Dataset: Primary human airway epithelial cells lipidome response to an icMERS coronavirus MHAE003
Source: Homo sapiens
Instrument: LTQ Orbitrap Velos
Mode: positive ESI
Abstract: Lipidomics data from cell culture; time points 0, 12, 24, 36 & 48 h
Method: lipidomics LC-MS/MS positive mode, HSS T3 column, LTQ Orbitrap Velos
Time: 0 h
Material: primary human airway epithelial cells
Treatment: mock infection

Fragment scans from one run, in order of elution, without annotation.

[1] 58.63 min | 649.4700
strong (>30%): 593.4996
medium (5-30%): 592.5735 537.4373

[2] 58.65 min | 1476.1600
strong (>30%): 773.9258 772.6276 771.9230 770.9067 747.8458 746.8486 731.8853 704.7845 703.6727 632.7651 631.7608 630.6852 607.7537
medium (5-30%): 1378.2709 997.1338 996.1127 994.8611 774.8603 762.7903 760.6526 748.7512 732.6881 730.5635 729.6953 728.7691 705.6164 656.6017 629.7941 606.6664 605.8110 604.8390 564.7403 563.7654 562.6808 446.4240 392.3712

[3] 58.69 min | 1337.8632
strong (>30%): 772.7321 770.6702
medium (5-30%): 1302.2672 1294.1730 971.6520 809.8118 771.6644 568.7118 566.6460
weak (<5%): 1320.1715 648.9359

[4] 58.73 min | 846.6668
strong (>30%): 846.6558 184.0733 104.1071
medium (5-30%): 810.5424 661.5969 413.6568 362.9232 298.8511 283.2601 248.9685 191.0678 165.8293
weak (<5%): 144.1663

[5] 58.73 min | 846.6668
strong (>30%): 788.8225 661.7362
medium (5-30%): 828.9139 705.8021 660.8105 659.8066 184.1983
weak (<5%): 830.0087 787.7834

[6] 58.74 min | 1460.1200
strong (>30%): 980.0607 732.7288 731.7516 730.7507 729.7410 391.4337
medium (5-30%): 1222.0092 981.0645 979.1099 978.0732 976.4878 759.2183 728.8585 617.1915 591.6094 590.6838 589.9207 462.4418 392.1877 364.4341 340.3605
weak (<5%): 793.9377 711.7833 588.5242

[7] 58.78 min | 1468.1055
strong (>30%): 740.6603 728.6124
medium (5-30%): 988.9963 950.9158 739.8153 599.7608 587.6785 390.3324 377.3677 364.3416
weak (<5%): 813.5410 747.7830 720.7838 339.3324

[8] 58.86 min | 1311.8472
strong (>30%): 746.6178
medium (5-30%): 956.6401 790.7661 772.7029 744.8145 566.6754
weak (<5%): 296.3405

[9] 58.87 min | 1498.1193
strong (>30%): 797.7820 796.6656 771.6783 770.6652 728.6711 656.6573 655.7101 630.6521 629.6689
medium (5-30%): 1020.0668 1019.0636 769.6355 729.7128 703.7283 702.6259 390.3482 364.2622 341.3680

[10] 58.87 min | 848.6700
strong (>30%): 830.7354 790.7887 789.7457 183.9919
medium (5-30%): 842.3928 831.7891 788.7316 785.8672 774.1208 762.7394 748.0199 743.7690 736.7708 707.8407 665.6744 663.8082 662.9006 661.8725 589.4796 566.6314 510.4721 290.2035 262.1240 246.1330
weak (<5%): 813.9875 795.9717 650.9119 646.5485 643.5791 636.0278 564.5876 535.5076 519.7461 506.4367 497.4751 207.0244

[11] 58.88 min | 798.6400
strong (>30%): 657.7075 184.0698
medium (5-30%): 656.7393 655.7482

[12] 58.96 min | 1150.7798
strong (>30%): 1132.8401 1011.1001
medium (5-30%): 1096.9871 1071.3599 989.0823 929.9030 905.2845 851.3330 826.7972 776.5043 719.7834 678.3679 664.8153 566.7954 492.5129 421.5141 310.3623 283.2763
weak (<5%): 1036.6465 982.5952 632.3701 359.3228

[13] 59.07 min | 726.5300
strong (>30%): 726.5381 683.4928 682.4879 563.5389 363.2890 164.0083
medium (5-30%): 670.5114 669.4977 585.5170 562.5226 460.2545 442.2420 387.2473 386.2407 364.2589 311.2959 308.2956 266.2854 146.9817 145.9978 120.9662
weak (<5%): 625.3864 614.4377 613.4423 476.1497 337.2712 324.1816 271.2406 109.1009

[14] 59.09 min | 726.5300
strong (>30%): 624.5381 364.3271 363.3976
medium (5-30%): 708.6830 683.6223 682.6420 625.5240 623.5700 392.3774 390.3639 365.0265
weak (<5%): 669.6472

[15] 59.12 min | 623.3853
strong (>30%): 511.2613 455.1982
medium (5-30%): 567.3235 399.1357

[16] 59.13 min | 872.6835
strong (>30%): 854.7002 813.8053 812.7720 687.7234 629.3152
medium (5-30%): 814.6437 759.7104 754.9127 714.6088 692.8119 688.6981 664.3721 592.9268 563.6520 561.5186 545.6174 522.1235 487.3004 431.4910 210.0584 196.1113 184.1133
weak (<5%): 815.9263

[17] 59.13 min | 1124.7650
strong (>30%): 1106.9777 1103.2625 859.4673 624.6899 538.6091 537.2505
medium (5-30%): 1098.1555 1078.2666 1074.9331 1059.9072 1013.0565 974.7721 836.1029 808.5558 768.7206 753.3473 664.6439 646.0462 638.6030 629.7130 565.3751 529.6146 508.8606 306.9221
weak (<5%): 678.7457

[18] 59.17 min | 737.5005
strong (>30%): 292.2998
medium (5-30%): 293.3030 184.0730
weak (<5%): 185.0775

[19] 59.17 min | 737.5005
strong (>30%): 292.3557
medium (5-30%): 719.8154 582.9332 446.4018 184.1050
weak (<5%): 702.7823

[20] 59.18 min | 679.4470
strong (>30%): 623.5091
medium (5-30%): 662.7409 661.7619 660.8494 634.7001 633.7737 622.6022 567.5419 538.6744 323.2750
weak (<5%): 624.4465 621.8217

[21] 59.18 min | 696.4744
strong (>30%): 679.6033 678.8347
medium (5-30%): 677.8721 660.8820 640.6472 639.7604 638.8832 623.5831 606.8132 584.6606 551.5698 549.6476 525.7493 511.5954
weak (<5%): 493.6872 440.3902

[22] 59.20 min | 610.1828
strong (>30%): 355.0702
medium (5-30%): 418.9956 415.0367 400.9850 299.0619 285.0098 281.0513 239.0950 221.0844 167.0555 149.0450
weak (<5%): 344.9768

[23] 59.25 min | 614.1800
strong (>30%): 359.0653 358.0674 357.0670
medium (5-30%): 567.5836 422.9898 421.9907 420.9926 419.0324 417.0341 404.9812 403.9836 402.9805 356.0700 355.0697 303.0558 302.0598 301.0584 300.0620 299.0622 289.0048 288.0070 287.0067 286.0097 285.0093 283.0488 282.0508 241.0913 240.0951 239.0946 223.0807 222.0840 221.0844 167.0553 151.0413 150.0435 149.0447

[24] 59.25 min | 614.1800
strong (>30%): 359.1393 358.1267 357.1320
medium (5-30%): 597.3041 595.7363 581.2011 373.1332 356.1438 355.1356 305.3184 283.0644
weak (<5%): 374.0909 268.9815 223.1020

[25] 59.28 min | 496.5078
strong (>30%): 479.5534 478.4715 461.5442
medium (5-30%): 443.5028 440.2808 435.4162 422.4987 355.3548 184.0343 123.1027

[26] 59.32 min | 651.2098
strong (>30%): 633.7009 632.7023 595.6023 594.5175
medium (5-30%): 635.9246 634.6982 623.8521 621.8337 615.7407 606.6393 605.9295 604.8096 593.7410 592.7452 591.7850 590.7228 589.7742 577.6511 565.6500 462.7489 371.2975 353.3020 297.3413 295.2774 280.3052 255.1721
weak (<5%): 622.7339 616.7401 508.8206 505.7024 478.4935 384.1942 367.3666 239.1857

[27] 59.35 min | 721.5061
strong (>30%): 663.5173 581.6515 580.6703 184.0983
medium (5-30%): 704.7969 677.6462 676.6227 607.5038 579.7877 186.1966 185.0780

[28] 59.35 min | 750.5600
strong (>30%): 707.4975 164.0081
medium (5-30%): 609.5131 607.3953 587.5400 467.2525 361.2719 279.2678 184.0732 145.9977 120.9660 95.0857
weak (<5%): 652.5296 307.2996 185.0764

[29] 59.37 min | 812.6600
strong (>30%): 184.0728
medium (5-30%): 794.8506 753.7024 629.7562 185.0438
weak (<5%): 754.7356 752.6206 627.7404

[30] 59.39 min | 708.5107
strong (>30%): 607.3907 551.3284 495.2652
medium (5-30%): 663.4535
weak (<5%): 439.2036
